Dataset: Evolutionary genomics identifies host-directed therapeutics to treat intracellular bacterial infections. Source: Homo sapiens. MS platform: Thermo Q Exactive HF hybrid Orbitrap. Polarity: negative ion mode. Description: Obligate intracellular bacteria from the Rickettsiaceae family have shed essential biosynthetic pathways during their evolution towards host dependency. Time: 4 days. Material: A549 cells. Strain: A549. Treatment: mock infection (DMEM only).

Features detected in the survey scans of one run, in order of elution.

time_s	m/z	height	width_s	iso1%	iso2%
523	301.792	9.6e5	4	-	-
523	342.984	4.0e5	6	39	-
523	1444.935	3.1e5	6	-	-
523	342.997	2.8e5	7	48	-
523	1456.912	2.6e5	8	106	-
523	323.187	1.7e5	6	-	-
523	343.235	3.3e5	7	-	-
523	1372.741	2.5e5	3	-	-
523	223.028	1.9e5	5	-	-
524	619.462	2.5e5	14	-	-
524	970.749	2.3e5	6	50	-
524	681.652	2.1e5	6	-	-
525	988.776	3.6e5	4	73	-
525	1443.931	3.0e5	6	-	-
525	1409.881	2.2e5	4	-	-
526	916.740	5.2e5	7	67	-
526	942.756	3.4e5	7	62	-
526	903.727	2.2e5	8	-	-
526	944.731	3.0e5	5	74	-
527	928.740	3.5e5	7	57	-
528	890.725	2.4e5	5	50	-
528	301.788	5.0e5	5	-	-
528	710.624	2.8e5	6	-	-
529	1447.961	1.4e6	12	84	-
529	698.472	1.3e6	6	89	-
529	1501.933	5.0e5	7	74	46
529	1482.928	2.6e5	6	81	50
529	349.488	2.5e5	7	38	-
529	349.739	2.2e5	6	-	-
529	349.501	1.7e5	8	-	-
529	1435.895	2.6e5	4	59	51
529	1469.950	2.0e5	5	-	-
529	1505.914	1.8e5	8	-	-
531	812.656	1.4e6	6	55	18
531	1504.913	2.2e5	8	-	-
531	838.671	8.0e5	7	61	21
532	894.655	2.1e5	15	-	-
532	1359.934	1.3e6	7	94	39
532	1527.949	3.0e5	7	-	-
533	711.982	5.3e5	7	47	-
533	711.671	3.7e5	5	24	-
533	1461.916	1.9e5	3	-	-
534	686.624	3.4e5	5	48	37
534	713.643	1.6e6	5	45	13
534	711.480	6.3e5	7	-	-
534	696.653	4.4e5	6	57	13
534	1381.916	2.2e5	6	88	-
534	561.304	1.8e5	13	32	-
534	676.393	1.7e5	13	48	-
534	710.668	7.0e5	6	-	-
534	692.472	3.3e5	6	34	-
534	1528.954	2.5e5	7	55	-
534	1389.962	1.9e5	5	-	-
534	395.266	1.9e5	16	-	-
534	1508.945	1.8e5	7	93	44
535	1407.932	9.9e5	7	81	44
535	842.666	8.1e5	6	59	20
535	301.793	5.0e5	3	-	-
535	738.646	5.2e5	5	-	-
536	1474.984	5.6e5	11	-	-
536	663.644	3.7e5	8	49	-
536	692.974	2.5e5	5	-	-
536	598.517	2.4e5	13	-	-
536	758.671	2.1e5	7	-	-
537	680.657	1.1e6	5	45	15
537	666.642	8.0e5	5	50	-
537	751.659	2.7e5	6	-	-
537	982.791	2.2e5	5	-	-
537	724.990	2.0e5	4	-	-
537	466.303	1.7e5	15	-	-
537	683.632	8.4e5	6	51	-
537	1435.963	3.5e5	10	81	-
537	1471.963	6.4e5	7	80	-
537	823.624	5.7e5	5	-	-
537	1032.803	2.5e5	5	54	-
537	586.328	1.7e5	14	-	-
538	367.244	5.5e5	19	-	-
538	971.753	4.0e5	6	-	-
538	633.344	2.2e5	14	-	-
538	559.348	1.8e5	8	-	-
538	394.263	8.6e5	16	-	-
538	780.568	7.1e5	13	55	-
538	508.350	6.3e5	14	36	-
538	675.391	3.9e5	13	-	-
539	918.719	1.1e6	5	59	-
539	822.617	9.6e5	12	-	-
539	752.680	9.0e5	6	53	23
539	728.632	7.8e5	5	49	34
539	705.653	7.5e5	6	-	-
539	984.765	6.1e5	7	70	28
539	662.647	3.6e5	6	-	-
539	824.620	2.5e5	14	-	-
539	852.644	1.9e5	5	-	-
539	932.735	1.6e6	5	-	-
539	1433.947	5.6e5	5	88	-
539	746.679	5.0e5	5	49	24
539	738.664	4.3e5	4	-	-
539	739.664	3.3e5	5	39	-
539	776.640	2.9e5	4	-	-
539	369.241	2.3e5	16	-	-
539	1000.722	1.9e5	4	-	-
540	970.750	4.5e5	7	-	-
540	1014.737	2.3e5	4	59	-
540	802.662	2.0e5	6	60	-
540	692.657	7.4e5	8	-	-
540	935.707	2.3e5	5	88	46
540	961.721	2.2e5	4	54	-
540	626.548	2.2e5	14	53	-
541	933.737	1.0e6	5	33	-
541	920.723	2.2e5	6	-	-
541	1026.738	2.8e5	4	51	-
541	1369.917	2.5e5	4	81	-
541	1040.754	2.4e5	4	67	-
541	941.735	1.7e5	4	69	-
542	944.734	1.5e6	6	55	23
542	706.676	5.2e5	5	-	-
542	1395.930	1.6e6	6	87	-
543	1347.933	1.5e6	6	88	36
543	1437.991	7.6e5	8	88	48
543	880.681	2.5e5	5	58	-
543	223.028	1.9e5	4	-	-
545	846.498	1.8e5	3	-	-
545	686.472	6.6e5	7	97	-
545	1503.944	3.6e5	10	-	-
545	1484.943	2.6e5	9	-	-
545	893.683	2.4e5	13	-	-
546	350.256	4.8e5	7	23	-
546	1405.983	1.9e5	4	-	-
546	301.795	8.8e5	4	-	-
546	349.992	8.1e5	7	37	-
546	1400.167	6.4e5	7	68	-
546	350.005	5.8e5	7	41	-
546	737.631	5.1e5	5	60	-
546	723.616	4.3e5	5	40	-
546	1485.945	2.3e5	10	-	-
546	1025.829	2.1e5	6	-	-
547	350.242	6.4e5	7	21	-
547	1399.762	5.5e5	7	-	-
547	1504.951	4.1e5	9	52	-
547	1399.705	2.0e5	3	-	-
547	701.486	1.9e5	6	-	-
547	277.181	1.9e5	13	-	-
547	778.597	3.4e5	10	-	-
547	763.579	2.4e5	12	-	-
547	720.617	2.2e5	6	-	-
547	473.283	2.1e5	8	-	-
548	763.647	1.4e6	6	52	16
548	301.786	5.9e5	3	-	-
548	700.984	4.7e5	7	-	-
548	1399.803	3.5e5	8	-	-
549	1437.912	3.3e5	4	57	-
549	1464.001	2.3e5	6	-	-
549	749.631	1.3e6	6	49	16
549	746.632	7.5e5	5	41	-
549	831.660	1.8e5	16	-	-
549	623.490	1.7e5	3	-	-
549	882.697	2.0e5	7	-	-
550	712.488	1.6e6	7	64	-
550	703.673	3.5e5	4	54	-
550	301.790	8.9e5	5	-	-
550	789.663	4.4e5	5	58	-
550	356.746	3.4e5	7	-	-
550	356.510	2.9e5	7	46	-
550	1427.193	2.5e5	4	-	-
550	772.647	2.3e5	5	52	-
551	720.689	9.9e5	5	61	16
551	706.673	8.4e5	6	58	18
551	775.647	3.5e5	6	77	-
551	1426.778	2.5e5	5	-	-
551	766.622	2.1e5	7	-	-
551	595.543	2.0e5	15	-	-
551	691.552	1.7e5	12	-	-
551	712.990	1.5e6	8	-	-
551	356.496	3.8e5	8	47	-
551	356.760	2.3e5	8	-	-
551	1465.938	1.7e5	5	-	-
552	1529.964	3.9e5	6	83	58
552	359.154	2.3e5	6	-	-
552	493.362	1.9e5	4	-	-
552	1511.962	3.4e5	4	-	-
553	1463.928	3.0e5	8	85	-
553	1532.946	2.2e5	7	-	-
553	713.993	2.2e5	9	-	-
553	928.741	2.1e5	9	70	-
553	678.661	1.3e6	6	-	-
553	1476.998	9.1e5	10	-	-
553	1510.958	2.2e5	9	-	-
554	942.756	3.4e5	8	76	-
554	634.652	1.8e5	5	-	-
554	670.629	6.3e5	5	51	50
554	826.428	2.0e5	4	-	-
555	725.496	5.7e5	6	50	-
555	836.457	4.0e5	5	43	-
555	679.664	3.7e5	6	-	-
555	1361.950	2.1e5	6	82	-
555	850.473	5.6e5	5	48	-
556	1409.947	2.9e5	7	91	-
556	1556.983	2.2e5	6	62	-
556	794.636	1.7e5	4	49	-
556	719.668	8.9e5	5	-	-
